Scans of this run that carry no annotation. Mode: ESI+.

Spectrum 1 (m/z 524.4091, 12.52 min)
202.1200: 11; 214.1224: 10; 218.1548: 12; 230.1515: 14; 300.2309: 47; 356.2215: 8; 400.2830: 36; 401.2903: 14; 508.3806: 8; 524.4087: 100

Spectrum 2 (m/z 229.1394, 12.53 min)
119.9763: 9; 129.9660: 13; 134.0904: 10; 150.0655: 9; 159.0034: 9; 181.9724: 11; 184.8833: 19; 212.1309: 10; 216.0649: 12; 229.1397: 100

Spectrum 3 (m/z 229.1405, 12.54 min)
115.9643: 6; 119.9731: 11; 121.9718: 6; 148.0941: 11; 163.9648: 8; 184.8838: 9; 186.1038: 7; 188.1544: 6; 204.0981: 6; 229.1405: 100

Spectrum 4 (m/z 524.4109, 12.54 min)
188.1074: 11; 202.1205: 19; 228.1367: 13; 300.2308: 31; 356.2229: 23; 384.2507: 14; 400.2863: 82; 401.2811: 12; 508.3816: 17; 524.4070: 100

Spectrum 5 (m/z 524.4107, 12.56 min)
142.9368: 13; 190.9040: 15; 200.1045: 12; 218.1496: 13; 228.1352: 20; 229.1404: 12; 300.2273: 12; 400.2837: 74; 401.2834: 13; 524.4072: 100

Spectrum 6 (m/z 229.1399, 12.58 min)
148.0858: 9; 149.0819: 8; 165.9554: 9; 166.9834: 8; 184.8892: 22; 189.1160: 8; 204.1060: 9; 212.1066: 6; 217.8875: 17; 229.1374: 100

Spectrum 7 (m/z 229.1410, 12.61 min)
120.9767: 7; 142.9861: 14; 145.0007: 10; 163.9694: 7; 173.0796: 6; 186.9767: 8; 187.9561: 10; 188.9789: 9; 204.1018: 31; 229.1438: 100

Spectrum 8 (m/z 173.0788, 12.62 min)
128.1060: 7; 130.0609: 10; 133.9289: 10; 151.9269: 9; 151.9445: 8; 173.0794: 100

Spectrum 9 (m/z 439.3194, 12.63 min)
137.0463: 5; 173.0207: 50; 174.0245: 6; 184.0740: 5; 184.8883: 9; 205.1077: 5; 312.7557: 5; 399.0811: 5; 419.9054: 5; 439.3188: 100

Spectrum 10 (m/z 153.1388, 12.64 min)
110.0756: 4; 153.1381: 100

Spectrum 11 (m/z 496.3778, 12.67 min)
159.1012: 4; 188.1057: 50; 189.1008: 4; 190.0869: 8; 216.1383: 100; 217.1411: 15; 218.1181: 20; 234.1483: 73; 235.1499: 10; 496.3779: 83

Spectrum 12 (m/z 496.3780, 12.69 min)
188.1040: 44; 189.1157: 22; 206.1276: 19; 216.1365: 95; 217.1438: 28; 234.1454: 69; 453.3315: 27; 493.3167: 20; 494.3767: 19; 496.3790: 100

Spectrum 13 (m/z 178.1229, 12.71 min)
91.0500: 8; 118.9633: 15; 119.0473: 34; 120.0551: 15; 135.9264: 13; 137.0970: 10; 137.9258: 8; 178.1251: 100

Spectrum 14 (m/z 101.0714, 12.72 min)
98.0088: 5; 101.0708: 100

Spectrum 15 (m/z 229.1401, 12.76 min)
128.9649: 9; 142.9902: 28; 149.0765: 10; 160.0758: 8; 169.8738: 11; 185.0980: 10; 186.9749: 15; 189.0878: 9; 204.1019: 22; 229.1412: 100

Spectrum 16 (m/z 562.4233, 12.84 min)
262.2502: 11; 264.2678: 14; 294.1078: 18; 295.1156: 11; 308.1259: 33; 309.1343: 12; 542.4914: 17; 548.4054: 15; 559.3947: 12; 562.4251: 100

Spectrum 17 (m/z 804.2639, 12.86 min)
87.0429: 50; 117.0898: 28; 184.0732: 36; 232.1328: 26; 800.5734: 30; 800.5991: 29; 801.5603: 33; 802.5159: 51; 802.5764: 31; 804.2597: 100

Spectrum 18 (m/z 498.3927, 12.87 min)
172.0776: 4; 173.0804: 8; 188.1082: 6; 201.1130: 41; 202.1149: 6; 216.1370: 100; 217.1396: 17; 496.3802: 3; 498.3957: 9

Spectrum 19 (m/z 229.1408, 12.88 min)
130.9609: 7; 142.9901: 12; 147.9554: 5; 162.0951: 8; 163.9548: 6; 186.9718: 9; 191.0133: 5; 204.0966: 5; 212.1609: 5; 229.1401: 100

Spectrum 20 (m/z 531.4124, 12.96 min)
101.0705: 100; 102.1306: 7; 137.0566: 7; 191.1019: 8; 203.1115: 6; 207.1002: 14; 431.3541: 22; 471.3832: 28; 529.3735: 10; 531.4088: 19

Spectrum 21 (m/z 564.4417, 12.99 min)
211.1470: 8; 309.1361: 10; 310.3037: 7; 521.3813: 6; 535.4067: 7; 548.4130: 49; 549.4127: 20; 561.3295: 9; 562.4297: 23; 564.4410: 100

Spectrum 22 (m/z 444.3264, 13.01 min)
95.0873: 7; 97.0990: 6; 139.0736: 10; 163.1492: 5; 226.9509: 5; 306.8972: 4; 345.2039: 5; 386.2466: 5; 402.2682: 6; 444.3264: 100

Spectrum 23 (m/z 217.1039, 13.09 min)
104.9899: 9; 117.9595: 6; 133.9320: 9; 149.9405: 8; 171.1333: 6; 191.1115: 5; 210.8781: 10; 217.1055: 100

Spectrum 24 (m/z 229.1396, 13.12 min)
117.0778: 13; 133.1010: 8; 149.0710: 10; 163.9668: 7; 165.9620: 18; 184.8835: 14; 188.9785: 8; 190.1032: 12; 195.0600: 12; 229.1415: 100

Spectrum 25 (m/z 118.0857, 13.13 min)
116.9700: 13; 117.9622: 11; 118.0853: 100; 118.1232: 5

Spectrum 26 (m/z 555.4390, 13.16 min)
133.0915: 4; 266.2849: 8; 270.2826: 5; 276.1268: 11; 294.2831: 5; 452.3644: 11; 520.5126: 9; 536.5007: 7; 538.5203: 16; 555.4374: 100

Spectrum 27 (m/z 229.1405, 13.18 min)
119.9743: 28; 122.9623: 10; 145.9470: 9; 147.9518: 10; 163.9666: 7; 181.9766: 6; 191.0820: 6; 211.1249: 8; 213.1397: 8; 229.1394: 100

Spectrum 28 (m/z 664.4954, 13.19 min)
268.2686: 15; 464.3612: 7; 523.4755: 100; 524.4783: 50; 525.4776: 12; 610.4189: 7; 611.4392: 7; 662.4832: 15; 662.5248: 14; 664.4976: 50

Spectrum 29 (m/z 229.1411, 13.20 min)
119.9464: 6; 119.9752: 14; 142.9951: 9; 149.0699: 13; 163.9706: 5; 173.1180: 7; 181.9782: 8; 204.0999: 19; 220.8719: 6; 229.1395: 100

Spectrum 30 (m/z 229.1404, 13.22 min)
97.1037: 8; 119.9715: 7; 142.9856: 4; 148.0801: 8; 163.9628: 12; 182.8990: 5; 186.9778: 11; 190.0950: 5; 204.9923: 5; 229.1396: 100

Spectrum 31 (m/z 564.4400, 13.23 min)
188.1048: 5; 202.1221: 6; 264.2671: 3; 438.3441: 4; 520.3726: 4; 535.3987: 3; 548.4100: 18; 549.4148: 8; 562.4435: 28; 564.4396: 100

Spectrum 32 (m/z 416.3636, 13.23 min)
80.9497: 8; 135.0437: 5; 150.0685: 15; 151.0747: 82; 164.0786: 13; 191.1072: 35; 191.1340: 5; 192.1026: 5; 414.2932: 8; 416.3613: 100

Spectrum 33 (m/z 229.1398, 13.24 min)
90.9788: 8; 117.0455: 8; 144.9851: 6; 145.9549: 6; 172.0672: 9; 186.9787: 13; 190.0900: 6; 203.0932: 6; 204.1002: 6; 229.1378: 100

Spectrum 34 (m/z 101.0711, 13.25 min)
89.0029: 5; 98.0030: 6; 101.0712: 100

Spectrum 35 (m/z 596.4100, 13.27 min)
204.1006: 77; 205.1077: 14; 322.1418: 8; 323.1513: 21; 348.1581: 12; 376.1935: 10; 512.3164: 22; 513.3214: 13; 593.4718: 19; 596.4077: 100

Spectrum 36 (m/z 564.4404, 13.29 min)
202.1180: 4; 294.1108: 6; 504.3797: 4; 520.3806: 3; 534.3878: 3; 548.4087: 15; 549.4135: 8; 561.4980: 5; 562.4438: 8; 564.4411: 100

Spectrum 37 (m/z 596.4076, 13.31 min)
204.1019: 33; 205.1033: 14; 286.2147: 100; 287.2153: 29; 339.2906: 15; 428.3107: 74; 429.3194: 22; 593.4722: 31; 594.4329: 15; 596.4061: 67

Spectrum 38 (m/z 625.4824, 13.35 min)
104.1098: 3; 170.0952: 3; 317.2045: 13; 319.2255: 8; 345.2417: 4; 347.2469: 3; 587.4440: 4; 622.5015: 4; 623.4635: 15; 625.4883: 100

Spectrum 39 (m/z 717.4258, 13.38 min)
186.1245: 6; 441.2157: 15; 442.2335: 6; 497.2768: 100; 498.2803: 25; 505.3267: 6; 681.4365: 6; 714.5413: 15; 715.5220: 8; 717.4223: 71

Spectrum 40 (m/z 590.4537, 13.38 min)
202.1198: 12; 308.1280: 18; 322.1452: 9; 574.4232: 22; 575.4208: 13; 576.4404: 47; 587.4547: 15; 587.5505: 33; 588.4481: 23; 590.4567: 100

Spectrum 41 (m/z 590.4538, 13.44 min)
142.9389: 17; 294.1120: 17; 308.1278: 17; 406.2408: 8; 574.4258: 7; 576.4420: 28; 577.4507: 9; 587.5494: 61; 588.5482: 32; 590.4538: 100

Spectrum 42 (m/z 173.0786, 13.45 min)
88.0719: 12; 173.0769: 100

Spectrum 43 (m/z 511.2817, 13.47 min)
95.0845: 6; 142.9380: 100; 160.9464: 11; 230.1510: 8; 253.2629: 5; 254.2453: 5; 282.2846: 5; 383.1730: 5; 509.5101: 9; 511.2834: 28

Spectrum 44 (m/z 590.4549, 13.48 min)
294.1129: 5; 295.1178: 6; 308.1284: 21; 309.1304: 5; 378.2058: 5; 392.2187: 4; 576.4377: 5; 587.5460: 31; 588.5467: 17; 590.4535: 100

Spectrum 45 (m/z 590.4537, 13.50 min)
294.1094: 10; 295.1179: 8; 308.1263: 17; 322.1404: 7; 364.1935: 7; 511.2820: 10; 576.4413: 13; 587.5457: 93; 588.5498: 44; 590.4551: 100

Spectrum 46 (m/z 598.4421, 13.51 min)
129.1314: 5; 312.2578: 10; 314.2909: 6; 323.1891: 6; 356.2146: 27; 357.2213: 7; 376.2051: 6; 554.4838: 19; 596.4089: 8; 598.4382: 100

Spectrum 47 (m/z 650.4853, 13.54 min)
232.9077: 27; 353.1928: 20; 366.2028: 19; 454.2857: 16; 592.5295: 66; 607.6219: 20; 630.4786: 17; 632.5095: 17; 647.5210: 17; 650.4877: 100

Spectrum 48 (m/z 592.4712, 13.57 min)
142.9379: 15; 202.1216: 7; 294.1149: 6; 308.1263: 9; 511.2798: 14; 576.4377: 17; 577.4467: 10; 589.5529: 7; 590.4525: 31; 592.4705: 100

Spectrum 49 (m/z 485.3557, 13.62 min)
83.0881: 3; 104.9935: 3; 189.0137: 4; 228.1393: 4; 263.2377: 3; 280.0966: 3; 468.4288: 8; 483.2917: 5; 483.7308: 4; 485.3582: 100

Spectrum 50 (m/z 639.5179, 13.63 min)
97.0698: 2; 217.1965: 2; 310.3079: 2; 311.3144: 2; 357.2835: 11; 618.4957: 5; 619.4844: 2; 636.4998: 5; 637.5180: 5; 639.5186: 100

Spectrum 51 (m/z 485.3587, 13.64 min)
104.9954: 10; 119.0077: 10; 228.1354: 9; 253.1432: 8; 283.8556: 8; 351.0930: 7; 359.2002: 8; 469.4250: 16; 483.2883: 11; 485.3566: 100

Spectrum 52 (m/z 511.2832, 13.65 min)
109.0994: 6; 142.9375: 100; 144.9377: 8; 160.9523: 11; 226.9558: 6; 284.1992: 5; 508.4313: 6; 509.2134: 8; 509.4635: 5; 511.2808: 12

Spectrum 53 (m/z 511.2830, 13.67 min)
142.9376: 100; 144.9294: 6; 160.9469: 21; 176.1511: 6; 240.0735: 8; 300.1738: 6; 313.0584: 5; 431.3455: 6; 467.3821: 7; 511.2818: 17

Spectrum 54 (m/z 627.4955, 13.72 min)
188.1110: 8; 216.1375: 25; 319.2261: 9; 338.1951: 7; 366.2060: 7; 387.3642: 7; 625.3802: 15; 625.4783: 30; 625.5679: 21; 627.5005: 100

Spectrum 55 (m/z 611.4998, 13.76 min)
263.1636: 8; 370.2328: 22; 371.2341: 4; 568.4965: 4; 569.4993: 6; 608.4207: 69; 609.3299: 4; 609.4249: 31; 609.5046: 6; 611.4994: 100

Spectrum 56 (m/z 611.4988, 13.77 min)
370.2305: 18; 471.3878: 3; 511.4305: 3; 568.4982: 6; 608.4211: 100; 608.5399: 3; 609.4252: 51; 609.4758: 14; 611.5010: 76

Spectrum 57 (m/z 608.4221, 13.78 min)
263.1554: 3; 263.2330: 2; 265.2505: 3; 292.1375: 3; 370.2331: 5; 489.4367: 2; 511.4075: 3; 605.4285: 4; 606.4458: 3; 608.4190: 100

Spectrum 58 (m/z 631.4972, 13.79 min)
418.2511: 26; 474.3130: 47; 475.3185: 19; 530.3770: 38; 531.3737: 12; 586.4365: 100; 587.4398: 33; 629.4553: 11; 629.5155: 25; 631.4935: 15

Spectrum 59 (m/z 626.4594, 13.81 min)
174.0933: 18; 201.1138: 65; 202.1216: 46; 216.1373: 100; 217.1428: 75; 218.1218: 14; 310.1401: 15; 474.3127: 22; 586.4518: 22; 626.4536: 84

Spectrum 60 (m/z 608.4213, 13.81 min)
165.0927: 7; 282.2780: 10; 327.3396: 8; 370.2333: 16; 471.3853: 9; 605.4113: 8; 605.4467: 8; 606.4562: 6; 606.5474: 13; 608.4195: 100

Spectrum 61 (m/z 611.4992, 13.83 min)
309.3216: 5; 370.2313: 37; 371.2422: 8; 565.5728: 6; 568.4988: 12; 608.4254: 25; 609.3865: 6; 609.4258: 15; 609.4885: 13; 611.5029: 100

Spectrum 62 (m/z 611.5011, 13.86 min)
223.1307: 4; 263.1614: 5; 370.2348: 11; 371.2354: 5; 471.3727: 4; 472.3904: 4; 565.5579: 7; 608.4045: 4; 609.4854: 8; 611.4979: 100

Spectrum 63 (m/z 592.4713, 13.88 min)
308.1266: 5; 548.4058: 8; 549.4164: 9; 576.4394: 63; 577.4451: 21; 578.4406: 6; 589.4429: 7; 589.5449: 5; 590.4728: 63; 592.4720: 100

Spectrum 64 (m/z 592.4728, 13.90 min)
188.1052: 4; 202.1208: 14; 217.1445: 3; 548.4166: 7; 576.4399: 48; 577.4454: 21; 578.4474: 7; 589.4630: 3; 590.4648: 13; 592.4717: 100

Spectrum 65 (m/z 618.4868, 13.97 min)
174.0948: 2; 188.1086: 4; 202.1211: 16; 217.1445: 3; 394.2361: 2; 574.4231: 5; 575.4265: 3; 602.4553: 13; 603.4575: 10; 618.4864: 100

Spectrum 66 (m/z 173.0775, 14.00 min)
128.1041: 6; 130.0616: 15; 131.0875: 7; 169.9517: 5; 173.0763: 100

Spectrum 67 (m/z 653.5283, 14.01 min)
113.0697: 1; 190.1355: 1; 353.2669: 3; 403.3516: 1; 487.7313: 1; 634.5770: 1; 650.5422: 1; 651.4838: 3; 651.7251: 1; 653.5312: 100

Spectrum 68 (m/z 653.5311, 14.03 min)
319.9727: 1; 346.2621: 1; 350.2766: 1; 353.2650: 3; 409.3814: 1; 583.4992: 1; 616.5482: 1; 651.3275: 1; 651.5022: 2; 653.5308: 100

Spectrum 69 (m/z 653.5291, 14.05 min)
147.0835: 2; 275.1653: 3; 353.2564: 3; 355.9992: 2; 569.4954: 4; 639.2834: 3; 650.5264: 3; 651.4857: 4; 651.5803: 3; 653.5259: 100

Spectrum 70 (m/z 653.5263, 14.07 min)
164.9188: 6; 262.1453: 7; 275.1628: 9; 293.1388: 6; 319.2649: 6; 346.2499: 7; 618.2461: 7; 651.4813: 9; 651.5485: 9; 653.5259: 100

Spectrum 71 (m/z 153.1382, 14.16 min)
112.0832: 6; 153.1385: 100

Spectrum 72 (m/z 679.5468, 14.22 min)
279.2516: 3; 339.2499: 3; 537.4937: 13; 538.4883: 5; 676.5837: 3; 677.3768: 3; 677.4319: 5; 677.5054: 3; 677.6234: 3; 679.5486: 100

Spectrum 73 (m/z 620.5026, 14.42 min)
188.1075: 6; 202.1218: 12; 576.4288: 6; 592.4669: 6; 604.4096: 6; 604.4724: 58; 605.4723: 34; 618.4328: 9; 618.4814: 15; 620.5050: 100

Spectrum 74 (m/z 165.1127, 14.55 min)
123.0524: 15; 123.0803: 12; 123.0915: 15; 124.0889: 41; 125.0819: 15; 139.9901: 15; 147.0925: 21; 148.0873: 28; 149.0770: 11; 165.1116: 100

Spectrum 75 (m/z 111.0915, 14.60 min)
97.0119: 13; 101.0105: 10; 106.0133: 8; 111.0931: 100

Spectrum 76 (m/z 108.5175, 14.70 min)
86.0040: 71; 87.0027: 57; 96.0111: 69; 97.0047: 80; 98.0127: 100; 106.0109: 61; 107.0155: 100

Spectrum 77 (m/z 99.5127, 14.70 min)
78.9997: 9; 84.0012: 4; 86.0255: 5; 88.0055: 35; 89.0007: 16; 89.0836: 4; 91.0049: 6; 96.0073: 3; 97.0106: 100; 98.0077: 19

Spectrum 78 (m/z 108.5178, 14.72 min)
86.0090: 12; 87.0050: 100; 88.0067: 16; 88.0919: 7; 96.0097: 38; 97.0090: 35; 97.9973: 10; 98.0141: 76; 99.9478: 6; 107.0163: 17

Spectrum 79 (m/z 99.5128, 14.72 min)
74.9392: 13; 77.9996: 13; 87.0048: 19; 88.0056: 57; 89.0022: 6; 90.0011: 3; 93.0014: 3; 96.0100: 18; 97.0108: 100; 98.0081: 31

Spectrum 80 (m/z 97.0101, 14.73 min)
77.9987: 58; 85.9695: 11; 86.0069: 14; 87.0050: 100; 89.9524: 10; 97.0102: 29

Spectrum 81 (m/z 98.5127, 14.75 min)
74.9397: 5; 78.0008: 15; 79.0002: 9; 86.0086: 8; 87.0056: 100; 88.0047: 27; 88.9547: 3; 95.0121: 11; 96.0095: 69; 97.0099: 83

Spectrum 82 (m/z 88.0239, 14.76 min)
77.9999: 100; 86.0068: 89

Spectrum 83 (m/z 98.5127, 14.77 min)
81.0953: 3; 86.0082: 6; 87.0049: 100; 88.0041: 5; 90.9471: 7; 96.0091: 83; 97.0095: 22

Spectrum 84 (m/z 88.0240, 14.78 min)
77.0014: 41; 78.0002: 100; 79.0039: 10; 82.9954: 16; 86.0070: 67; 86.0272: 15; 86.0827: 7

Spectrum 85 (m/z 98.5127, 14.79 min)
77.9994: 6; 78.0421: 4; 78.9991: 3; 87.0052: 100; 88.0065: 6; 88.9533: 4; 95.0122: 10; 95.0303: 3; 96.0102: 73; 97.0111: 23

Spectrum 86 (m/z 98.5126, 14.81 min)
77.9996: 15; 86.0055: 7; 87.0049: 100; 95.0128: 10; 96.0101: 64; 97.0113: 15

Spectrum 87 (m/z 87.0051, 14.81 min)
77.0045: 100; 78.0004: 40; 82.9850: 63; 84.0136: 96; 85.0071: 45; 87.0035: 33

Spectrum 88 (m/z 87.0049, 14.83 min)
77.0042: 21; 82.0002: 28; 84.0153: 75; 87.0065: 100

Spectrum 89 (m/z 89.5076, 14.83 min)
77.9997: 8; 86.0070: 10; 87.0049: 100

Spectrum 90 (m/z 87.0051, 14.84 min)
77.0033: 100; 82.0000: 34; 82.9809: 32

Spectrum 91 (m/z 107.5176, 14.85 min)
84.0128: 26; 86.0076: 100; 87.0041: 11; 89.9421: 8; 93.0216: 68; 95.0132: 15; 97.0077: 8; 99.9473: 8; 102.0269: 10; 105.0303: 8

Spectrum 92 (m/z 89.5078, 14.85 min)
77.9994: 7; 86.0072: 7; 87.0049: 100

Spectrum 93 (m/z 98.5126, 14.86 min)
78.0002: 7; 82.9944: 4; 86.0083: 7; 87.0047: 100; 90.9478: 6; 96.0098: 59; 97.0111: 8

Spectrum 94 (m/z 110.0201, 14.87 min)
78.0002: 14; 86.0078: 5; 87.0051: 100; 96.0099: 57; 98.0149: 6; 99.0135: 39; 99.9479: 4; 105.0153: 6; 108.0175: 4; 110.0203: 4

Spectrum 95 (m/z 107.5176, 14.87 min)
77.0019: 18; 78.0013: 22; 84.0159: 11; 86.0065: 100; 93.0216: 32; 95.0118: 40; 96.0086: 18; 97.0252: 10; 99.0192: 15; 105.0166: 12

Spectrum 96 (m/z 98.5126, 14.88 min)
77.9996: 4; 86.0081: 9; 87.0052: 100; 90.9486: 5; 95.0125: 5; 96.0103: 71; 97.0113: 5

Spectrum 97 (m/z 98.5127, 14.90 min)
78.0008: 7; 86.0072: 6; 87.0050: 100; 90.9484: 3; 95.0128: 4; 96.0100: 67; 97.0097: 9

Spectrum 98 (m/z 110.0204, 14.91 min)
78.0004: 11; 86.0072: 6; 87.0051: 100; 95.0122: 5; 96.0099: 55; 98.0150: 7; 99.0138: 44; 99.9487: 7; 105.0145: 5; 108.0198: 5

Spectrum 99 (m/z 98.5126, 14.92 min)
77.9994: 12; 86.0081: 6; 87.0051: 100; 95.0127: 5; 96.0100: 72; 97.0097: 6

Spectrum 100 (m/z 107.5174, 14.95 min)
77.0035: 11; 86.0079: 100; 87.0045: 17; 93.0213: 20; 95.0123: 36; 97.0065: 8; 97.8684: 9; 98.0166: 9; 101.1132: 10; 104.0191: 7

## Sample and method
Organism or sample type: Mus musculus
Instrument: maXis
Preparation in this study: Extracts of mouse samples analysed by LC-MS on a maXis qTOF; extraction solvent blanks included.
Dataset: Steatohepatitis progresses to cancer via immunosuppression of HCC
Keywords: HCC, NAFLD, NASH
